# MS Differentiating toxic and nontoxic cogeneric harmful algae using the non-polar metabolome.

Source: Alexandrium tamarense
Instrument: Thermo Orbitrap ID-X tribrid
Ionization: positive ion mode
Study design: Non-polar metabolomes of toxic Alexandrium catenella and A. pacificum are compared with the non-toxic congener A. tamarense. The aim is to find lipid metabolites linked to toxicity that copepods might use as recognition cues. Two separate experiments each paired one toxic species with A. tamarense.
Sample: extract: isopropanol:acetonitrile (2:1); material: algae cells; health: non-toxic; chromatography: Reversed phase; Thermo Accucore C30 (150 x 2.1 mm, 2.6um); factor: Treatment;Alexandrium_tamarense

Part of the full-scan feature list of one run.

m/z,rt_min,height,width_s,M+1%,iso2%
223.989,0.72,2.5e6,3,25,30
242.000,0.72,1.9e6,3,25,25
284.047,0.72,1.1e6,3,28,37
265.016,0.72,1.1e6,3,21,-
261.031,0.72,5.4e5,3,-,-
337.969,0.72,4.6e5,3,-,-
171.067,0.72,4.4e5,3,-,-
243.020,0.72,3.8e5,3,-,-
357.000,0.72,3.1e5,2,40,35
169.046,0.72,3.1e5,3,-,-
254.987,0.73,1.2e6,2,24,60
274.018,0.73,1.1e6,3,23,71
160.133,0.73,8.2e5,4,-,-
231.971,0.73,7.9e5,2,26,48
252.144,0.73,6.8e5,6,-,-
263.989,0.73,6.8e5,2,-,-
265.986,0.73,6.2e5,3,-,-
152.036,0.73,6.2e5,3,-,-
190.056,0.73,5.8e5,3,-,-
157.058,0.73,5.2e5,3,-,-
250.950,0.73,4.6e5,3,26,27
166.086,0.73,4.4e5,4,-,-
702.438,0.73,4.1e5,6,79,-
213.960,0.73,4.0e5,2,-,-
179.074,0.73,3.9e5,7,-,-
268.961,0.73,2.9e5,2,-,-
189.097,0.73,2.8e5,3,-,-
180.102,0.74,1.5e6,4,12,-
174.149,0.74,1.1e6,4,-,-
244.958,0.74,7.0e5,2,-,-
614.385,0.74,6.4e5,4,60,-
160.037,0.74,6.0e5,3,-,-
680.424,0.74,5.7e5,4,52,-
227.139,0.74,5.0e5,4,-,-
203.022,0.74,3.5e5,3,-,-
489.314,0.74,3.3e5,4,-,-
768.979,0.74,2.8e5,3,50,-
171.044,0.75,2.9e6,3,13,12
213.091,0.75,2.7e6,3,4,13
184.032,0.75,2.6e6,2,-,-
202.180,0.75,1.2e6,4,15,-
245.113,0.75,1.1e6,4,-,-
298.012,0.75,9.1e5,2,-,-
613.341,0.75,8.7e5,3,26,-
196.008,0.75,8.1e5,2,-,-
203.062,0.75,7.5e5,2,-,-
202.042,0.75,7.1e5,2,-,-
636.398,0.75,6.3e5,4,68,-
657.367,0.75,6.2e5,3,40,-
181.108,0.75,6.2e5,4,-,-
658.411,0.75,5.3e5,4,74,-
300.009,0.75,5.2e5,2,-,-
171.149,0.75,4.9e5,4,-,-
701.393,0.75,4.9e5,3,25,-
200.964,0.75,4.9e5,2,-,-
193.089,0.75,4.8e5,3,-,-
592.372,0.75,4.6e5,6,33,-
724.451,0.75,4.6e5,4,45,-
570.359,0.75,4.0e5,4,64,-
317.043,0.75,3.8e5,2,-,-
745.419,0.75,3.8e5,3,-,-
155.031,0.75,3.8e5,2,-,-
152.071,0.75,3.8e5,6,-,-
214.092,0.75,3.7e5,3,-,-
314.944,0.75,3.5e5,3,-,-
746.464,0.75,3.4e5,5,95,-
185.096,0.75,3.4e5,6,-,-
349.183,0.76,2.8e6,3,14,-
393.210,0.76,2.0e6,2,15,-
331.008,0.76,1.9e6,3,31,87
305.157,0.76,1.9e6,3,11,-
437.236,0.76,1.7e6,3,20,-
525.288,0.76,1.5e6,3,26,-
481.262,0.76,1.3e6,3,25,-
569.314,0.76,1.2e6,3,26,-
267.014,0.76,1.1e6,3,25,28
285.025,0.76,1.0e6,4,27,26
335.002,0.76,9.2e5,3,17,-
308.041,0.76,8.5e5,3,26,29
828.516,0.76,8.4e5,4,48,-
375.980,0.76,6.8e5,2,-,-
186.029,0.76,6.3e5,2,-,-
280.060,0.76,5.7e5,2,-,-
287.012,0.76,4.9e5,2,-,-
324.973,0.76,4.7e5,3,34,-
166.065,0.76,4.6e5,7,-,-
467.301,0.76,3.8e5,4,49,-
268.083,0.76,3.7e5,2,-,-
916.569,0.76,3.6e5,4,76,-
210.992,0.76,3.4e5,3,-,-
789.446,0.76,3.4e5,2,-,-
548.346,0.76,3.3e5,5,-,-
511.327,0.76,3.1e5,3,37,-
382.931,0.76,3.0e5,3,-,-
260.113,0.77,2.7e6,4,13,-
740.464,0.77,2.3e6,4,34,8
352.066,0.77,1.9e6,3,-,-
371.228,0.77,1.8e6,4,18,-
245.067,0.77,1.5e6,3,-,-
784.490,0.77,1.5e6,4,39,8
